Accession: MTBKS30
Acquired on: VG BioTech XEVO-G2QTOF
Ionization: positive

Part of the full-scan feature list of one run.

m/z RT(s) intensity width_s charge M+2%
450.112 235 1.4e3 1 - -
438.233 235 6.4e2 3 - -
1274.214 235 6.3e2 3 1 -
301.035 235 2.1e3 4 - -
422.200 235 8.9e2 2 - -
434.152 235 8.6e2 2 - -
295.103 235 1.9e3 2 - -
1274.239 235 7.9e2 1 - -
201.161 235 7.8e2 1 - -
614.174 236 1.6e3 1 - -
163.060 236 7.1e2 3 - -
1020.479 236 7.1e2 2 - -
700.266 236 6.3e2 1 - -
626.304 236 1.1e3 1 - -
448.102 236 7.1e2 2 - -
441.259 236 7.3e2 2 - -
476.199 236 1.2e3 1 - -
608.288 236 2.1e3 3 - -
626.299 236 1.1e3 2 - -
774.246 236 9.3e2 1 - -
774.267 237 1.1e3 1 1 -
406.204 237 6.2e2 2 - -
792.263 237 6.3e2 1 - -
309.082 237 6.8e2 2 - -
476.192 237 2.2e3 3 - -
500.276 237 1.6e3 3 1 -
315.143 237 2.3e3 5 - -
606.273 238 7.8e2 1 - -
477.193 238 6.6e2 3 - -
412.215 238 6.3e2 1 - -
185.081 238 6.4e2 2 - -
201.164 238 1.4e3 6 - -
774.256 238 7.3e2 1 - -
111.020 239 6.4e2 2 - -
235.177 239 7.0e2 1 - -
163.040 239 6.6e2 4 - -
219.175 239 1.4e3 8 - -
498.260 239 1.3e3 2 - -
551.262 239 7.0e2 1 - -
506.204 240 1.3e3 3 1 -
135.081 240 9.1e2 4 - -
219.179 240 1.1e3 1 - -
498.262 240 1.1e3 3 - -
625.384 240 8.8e2 2 - -
544.160 240 9.5e2 3 - -
207.086 240 7.9e2 2 - -
169.087 240 9.1e2 3 - -
375.185 241 8.9e2 1 - -
158.962 242 1.3e3 9 - -
375.185 243 1.1e3 1 - -
612.160 243 6.8e2 1 - -
752.333 243 1.5e3 2 - -
498.258 243 8.4e2 2 - -
182.191 244 9.7e2 4 - -
498.265 244 7.2e2 2 1 34
175.149 244 1.6e3 3 - -
754.436 244 1.0e3 1 - -
592.393 245 1.6e3 1 - -
971.453 245 7.3e2 3 - -
394.320 245 7.0e2 2 - -
933.508 245 1.5e3 1 1 24
253.197 245 7.4e2 1 - -
498.254 245 7.0e2 1 - -
145.050 245 6.8e2 1 - -
915.491 245 1.9e3 3 1 -
123.117 245 9.7e2 2 - -
916.481 245 8.6e2 1 - -
393.316 245 2.0e3 3 - -
412.333 245 1.2e3 1 - -
950.529 245 9.6e2 1 - -
226.181 245 9.2e2 3 - -
251.180 245 6.8e2 1 - -
134.061 245 6.6e2 2 - -
575.390 245 8.2e2 2 1 -
429.336 245 2.1e3 3 - -
347.258 245 1.3e3 3 1 -
378.324 245 1.1e3 3 - -
597.165 245 9.1e2 1 - -
325.113 245 1.2e3 2 - -
414.345 245 1.2e3 2 - -
754.339 245 1.0e3 1 - -
503.251 245 6.3e2 3 - -
933.498 245 1.8e3 2 - -
375.304 245 1.7e3 3 - -
574.373 245 9.1e2 1 - -
557.382 245 8.5e2 3 - -
556.370 246 1.0e3 3 - -
330.252 246 1.0e3 3 - -
753.329 246 2.2e3 3 1 -
288.059 246 2.0e3 3 - -
755.338 246 1.5e3 1 - -
271.207 246 9.3e2 3 - -
753.313 246 1.4e3 1 - -
574.388 246 1.0e3 1 1 -
608.292 246 9.3e2 1 - -
253.197 246 6.8e2 1 1 -
597.176 246 1.0e3 2 - -
950.521 246 7.0e2 1 - -
755.351 246 1.0e3 1 - -
375.185 246 1.2e3 4 - -
